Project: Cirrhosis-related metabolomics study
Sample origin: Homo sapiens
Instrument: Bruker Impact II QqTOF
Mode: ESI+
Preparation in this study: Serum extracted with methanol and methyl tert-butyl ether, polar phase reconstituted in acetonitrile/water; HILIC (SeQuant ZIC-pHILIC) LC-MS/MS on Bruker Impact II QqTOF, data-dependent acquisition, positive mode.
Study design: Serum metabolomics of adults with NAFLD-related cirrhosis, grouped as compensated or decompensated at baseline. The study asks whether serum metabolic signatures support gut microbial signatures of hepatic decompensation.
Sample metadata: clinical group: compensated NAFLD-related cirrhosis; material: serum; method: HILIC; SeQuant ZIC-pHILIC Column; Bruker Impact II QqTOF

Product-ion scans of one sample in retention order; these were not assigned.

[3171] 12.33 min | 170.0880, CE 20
170.092: 44,
124.087: 54,
109.076: 47,
97.074: 24,
96.068: 100,
95.060: 21

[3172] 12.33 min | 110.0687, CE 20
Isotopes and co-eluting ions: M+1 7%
110.070: 100,
83.060: 97,
82.053: 91,
81.043: 84

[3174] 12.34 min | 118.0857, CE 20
118.086: 100

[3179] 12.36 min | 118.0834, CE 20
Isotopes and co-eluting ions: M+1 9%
118.086: 100,
72.082: 18

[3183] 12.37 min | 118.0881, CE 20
118.086: 100,
72.080: 28

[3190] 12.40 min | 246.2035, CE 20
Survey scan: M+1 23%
246.205: 100,
88.075: 31

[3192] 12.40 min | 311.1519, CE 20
156.076: 100,
110.072: 29

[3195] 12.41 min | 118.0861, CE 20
118.087: 100,
72.081: 17

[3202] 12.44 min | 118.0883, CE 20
118.086: 100

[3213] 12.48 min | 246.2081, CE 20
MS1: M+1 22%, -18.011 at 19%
246.207: 100,
88.076: 34

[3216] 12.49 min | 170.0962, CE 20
170.093: 64,
126.102: 32,
124.086: 50,
109.076: 44,
97.075: 28,
96.068: 100,
95.060: 42

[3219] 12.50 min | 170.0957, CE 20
170.092: 39,
126.103: 16,
124.087: 40,
109.076: 30,
97.075: 21,
96.068: 100,
95.060: 24,
83.060: 13

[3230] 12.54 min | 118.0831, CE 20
118.086: 100

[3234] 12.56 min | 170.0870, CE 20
126.102: 24,
124.087: 31,
109.076: 42,
97.074: 15,
96.068: 100,
95.061: 33

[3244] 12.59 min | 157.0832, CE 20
111.074: 6,
110.071: 100,
95.061: 7,
93.045: 13,
83.060: 22,
82.053: 13,
81.044: 4

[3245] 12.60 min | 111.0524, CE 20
111.054: 87,
93.044: 50,
83.060: 100,
82.053: 82

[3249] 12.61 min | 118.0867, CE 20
118.086: 100

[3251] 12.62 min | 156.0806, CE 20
111.075: 7,
110.071: 100,
95.060: 7,
93.045: 14,
83.060: 23,
82.052: 8

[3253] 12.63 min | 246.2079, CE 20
246.205: 100,
88.075: 22

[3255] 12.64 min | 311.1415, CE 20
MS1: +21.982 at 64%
156.076: 100,
110.072: 48

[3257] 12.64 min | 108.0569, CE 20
83.061: 67,
82.052: 79,
81.045: 100

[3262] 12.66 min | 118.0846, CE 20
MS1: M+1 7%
118.086: 100

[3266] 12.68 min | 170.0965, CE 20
124.086: 31,
109.076: 39,
97.076: 22,
96.068: 100,
95.060: 24

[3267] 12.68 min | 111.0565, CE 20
111.055: 100,
83.060: 85,
82.053: 66

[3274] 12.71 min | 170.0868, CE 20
126.104: 15,
124.087: 48,
109.076: 36,
97.075: 29,
96.069: 100,
95.060: 36,
83.061: 16

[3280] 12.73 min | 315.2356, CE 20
315.232: 100,
193.123: 27,
135.116: 20

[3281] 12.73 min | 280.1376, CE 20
262.128: 100,
260.112: 85,
216.124: 83,
98.975: 100

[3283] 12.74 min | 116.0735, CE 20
70.065: 100

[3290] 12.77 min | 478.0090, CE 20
133.027: 100

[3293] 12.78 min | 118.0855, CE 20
118.086: 100

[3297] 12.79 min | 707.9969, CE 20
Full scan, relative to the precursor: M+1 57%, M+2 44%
478.011: 81,
363.016: 100,
248.020: 88,
133.028: 60

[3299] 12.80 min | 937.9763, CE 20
707.991: 89,
593.005: 100,
478.005: 43

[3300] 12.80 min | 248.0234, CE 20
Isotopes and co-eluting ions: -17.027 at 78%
246.206: 70,
133.028: 100,
116.001: 30,
88.076: 20

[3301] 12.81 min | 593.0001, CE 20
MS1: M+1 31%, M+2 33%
363.016: 68,
248.022: 100,
133.027: 57

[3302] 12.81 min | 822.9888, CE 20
478.006: 100

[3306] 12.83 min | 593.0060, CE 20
363.014: 67,
248.021: 100,
133.027: 35

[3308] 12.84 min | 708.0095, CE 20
478.014: 86,
363.017: 100,
248.021: 67,
133.028: 44

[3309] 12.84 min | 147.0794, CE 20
84.044: 100

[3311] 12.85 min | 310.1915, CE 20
296.171: 22,
295.169: 100,
291.118: 7,
273.107: 11,
223.112: 6,
130.049: 7,
97.028: 7

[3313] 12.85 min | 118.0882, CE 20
118.087: 100

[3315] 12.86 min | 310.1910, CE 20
297.181: 4,
296.172: 19,
295.169: 100,
273.107: 11,
130.049: 10,
97.029: 7

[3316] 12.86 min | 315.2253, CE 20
313.215: 67,
299.201: 50,
259.170: 61,
193.120: 100,
135.116: 62

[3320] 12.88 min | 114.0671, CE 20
70.065: 100

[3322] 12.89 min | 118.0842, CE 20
118.087: 100

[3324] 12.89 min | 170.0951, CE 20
170.093: 44,
124.087: 44,
96.068: 100

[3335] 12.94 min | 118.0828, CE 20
118.086: 100

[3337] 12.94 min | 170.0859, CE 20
124.087: 46,
109.075: 43,
97.075: 29,
96.068: 100,
95.061: 29

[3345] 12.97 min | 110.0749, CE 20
110.071: 63,
83.060: 100,
82.052: 100,
81.045: 58

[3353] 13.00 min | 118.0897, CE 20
118.086: 100

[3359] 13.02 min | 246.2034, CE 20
246.206: 100,
88.075: 18

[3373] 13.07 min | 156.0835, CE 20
111.074: 7,
110.072: 100,
95.061: 8,
93.045: 12,
83.061: 21,
82.053: 10
